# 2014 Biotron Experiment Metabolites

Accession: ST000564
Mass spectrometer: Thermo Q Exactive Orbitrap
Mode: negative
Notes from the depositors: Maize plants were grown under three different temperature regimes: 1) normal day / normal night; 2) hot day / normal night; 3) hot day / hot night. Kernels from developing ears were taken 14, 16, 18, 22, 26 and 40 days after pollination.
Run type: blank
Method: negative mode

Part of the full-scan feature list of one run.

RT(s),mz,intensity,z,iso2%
1021,225.089,2.3e5,-,-
1021,233.058,2.2e5,-,-
1021,204.031,2.1e5,-,-
1021,196.038,2.0e5,-,-
1021,234.053,2.0e5,-,-
1021,205.052,1.9e5,-,-
1021,130.016,1.9e5,-,-
1021,83.024,3.6e7,1,-
1021,131.036,3.3e7,1,2
1021,106.041,1.8e7,1,2
1021,117.020,1.7e7,1,22
1021,141.021,1.1e7,1,2
1021,122.036,1.1e7,1,-
1021,110.036,8.6e6,1,-
1021,107.036,7.6e6,1,-
1021,145.052,7.6e6,1,-
1021,143.036,7.2e6,1,-
1021,155.036,7.0e6,1,8
1021,157.052,6.5e6,1,15
1021,108.020,5.8e6,1,-
1021,156.031,5.4e6,1,-
1021,118.005,5.4e6,1,-
1021,132.020,5.2e6,1,5
1021,114.010,5.1e6,-,-
1021,170.047,4.7e6,1,11
1021,134.036,4.6e6,1,3
1021,142.016,4.6e6,1,-
1021,133.052,4.4e6,1,-
1021,158.047,4.2e6,1,20
1021,147.031,4.2e6,1,6
1021,172.062,3.1e6,1,5
1021,159.031,3.0e6,1,7
1021,182.047,2.8e6,1,14
1021,161.046,2.7e6,1,-
1021,144.020,2.7e6,1,-
1021,119.036,2.7e6,1,-
1021,149.047,2.6e6,1,-
1021,168.031,2.6e6,-,-
1021,120.057,2.5e6,-,-
1021,184.062,2.3e6,-,-
1021,146.036,2.2e6,1,18
1021,146.047,2.0e6,-,-
1021,159.067,1.9e6,1,-
1021,173.046,1.9e6,1,15
1021,95.025,1.9e6,-,-
1021,174.042,1.8e6,-,-
1021,99.020,1.8e6,-,-
1021,135.031,1.8e6,-,-
1021,132.031,1.8e6,-,-
1021,124.015,1.7e6,-,-
1021,166.016,1.7e6,-,-
1021,107.012,1.6e6,-,-
1021,145.016,1.6e6,-,-
1021,169.039,1.5e6,-,-
1021,144.031,1.5e6,-,-
1021,133.016,1.5e6,-,-
1021,197.058,1.4e6,-,-
1021,123.031,1.4e6,-,-
1021,136.052,1.4e6,-,-
1021,183.042,1.4e6,-,-
1021,121.052,1.4e6,-,-
1021,118.016,1.2e6,-,-
1021,171.031,1.2e6,-,-
1021,148.051,1.2e6,-,-
1021,150.031,1.2e6,-,-
1021,93.020,1.2e6,-,-
1021,129.021,1.2e6,-,-
1021,124.052,1.2e6,-,-
1021,188.057,1.2e6,-,-
1021,147.067,1.2e6,-,-
1021,160.062,1.2e6,-,-
1021,80.025,1.1e6,-,-
1021,194.047,1.1e6,1,28
1021,186.042,1.0e6,-,-
1021,134.060,9.4e5,-,-
1021,160.039,9.1e5,-,-
1021,146.023,9.1e5,-,-
1021,155.024,9.0e5,-,-
1021,175.062,8.7e5,-,-
1021,121.041,8.7e5,-,-
1021,109.004,8.3e5,-,-
1021,209.058,7.9e5,-,-
1021,200.058,7.6e5,-,-
1021,165.042,7.4e5,-,-
1021,185.058,7.3e5,-,-
1021,186.078,7.2e5,-,-
1021,109.028,7.1e5,-,-
1021,163.062,7.0e5,-,-
1021,195.042,7.0e5,-,-
1021,171.055,6.9e5,-,-
1021,211.073,6.8e5,-,-
1021,127.944,6.8e5,-,-
1021,135.044,6.4e5,-,-
1021,135.020,6.3e5,-,-
1021,160.026,6.2e5,-,-
1021,97.040,6.1e5,-,-
1021,184.026,6.0e5,-,-
1021,158.023,5.9e5,-,-
1021,171.042,5.9e5,-,-
1021,136.015,5.8e5,-,-
1021,172.026,5.3e5,-,-
1021,207.042,5.1e5,-,-
1021,162.042,5.0e5,-,-
1021,138.031,5.0e5,-,-
1021,164.046,4.9e5,-,-
1021,173.058,4.6e5,-,-
1021,187.049,4.4e5,-,-
1021,223.073,4.3e5,-,-
1021,174.078,4.3e5,-,-
1021,137.047,4.2e5,-,-
1021,159.043,4.2e5,-,-
1021,181.027,4.1e5,-,-
1021,193.026,4.0e5,-,-
1021,174.054,4.0e5,-,-
1021,98.036,3.9e5,-,-
1021,96.009,3.8e5,-,-
1021,146.060,3.8e5,-,-
1021,126.031,3.6e5,-,-
1021,173.070,3.5e5,-,-
1021,82.040,3.5e5,-,-
1021,168.056,3.4e5,-,-
1021,186.054,3.3e5,-,-
1021,215.069,3.3e5,-,-
1021,162.054,3.3e5,-,-
1021,189.042,3.3e5,-,-
1021,195.067,3.3e5,-,-
1021,173.034,3.2e5,-,-
1021,219.042,3.1e5,-,-
1021,202.073,3.0e5,-,-
1021,135.067,2.9e5,-,-
1021,163.026,2.9e5,-,-
1021,210.066,2.8e5,-,-
1021,210.042,2.7e5,-,-
1021,175.026,2.6e5,-,-
1021,199.037,2.6e5,-,-
1021,163.039,2.4e5,-,-
1021,236.069,2.3e5,-,-
1021,160.015,2.3e5,-,-
1021,190.073,2.3e5,-,-
1021,210.053,2.2e5,-,-
1021,198.054,2.2e5,-,-
1021,123.007,2.2e5,-,-
1021,198.066,2.1e5,-,-
1021,224.058,2.1e5,-,-
1021,187.074,2.1e5,-,-
1021,201.042,2.1e5,-,-
1021,250.084,2.1e5,-,-
1021,222.078,2.0e5,-,-
1021,224.069,2.0e5,-,-
1021,199.050,2.0e5,-,-
1021,109.015,2.0e5,-,-
1021,96.020,2.0e5,-,-
1022,92.025,1.9e7,1,-
1022,120.044,1.5e6,1,-
1022,132.044,8.7e5,-,-
1022,108.057,7.6e5,-,-
1022,96.032,7.3e5,-,-
1022,125.035,5.5e5,-,-
1022,137.036,4.2e5,-,-
1022,84.022,2.9e5,-,-
1022,123.044,2.7e5,-,-
1022,164.034,2.3e5,-,-
1022,98.012,2.0e5,-,-
1022,165.021,1.6e6,-,-
1022,206.047,5.7e5,-,-
1022,193.039,5.3e5,-,-
1022,167.024,5.2e5,-,-
1022,190.016,2.1e5,-,-
1023,142.041,3.6e6,-,-
1023,169.052,2.3e6,-,-
1023,144.056,1.6e6,-,-
1023,145.028,1.2e6,-,-
1023,183.067,5.7e5,-,-
1023,193.942,5.1e5,-,-
1023,181.039,3.9e5,-,-
1023,166.028,3.0e5,-,-
1023,164.025,2.8e5,-,-
1023,235.073,2.4e5,-,-
1023,167.049,2.2e5,-,-
1023,127.018,1.7e6,-,-
1023,124.028,1.6e6,-,-
1023,148.945,1.1e6,-,-
1023,152.939,1.1e6,-,-
1023,167.939,7.2e5,-,-
1023,108.949,6.8e5,-,-
1023,149.952,4.6e5,-,-
1023,164.940,4.6e5,-,-
1023,168.947,4.0e5,-,-
1023,182.059,3.5e5,-,-
1023,183.934,3.4e5,-,-
1023,212.937,3.3e5,-,-
1023,207.958,3.2e5,-,-
1023,126.936,3.2e5,-,-
1023,139.944,2.8e5,-,-
1023,123.936,2.5e5,-,-
1023,107.941,2.3e5,-,-
1024,88.006,1.1e6,-,-
1024,112.006,2.2e5,-,-
1024,119.049,3.6e6,1,-
1024,132.056,2.0e6,-,-
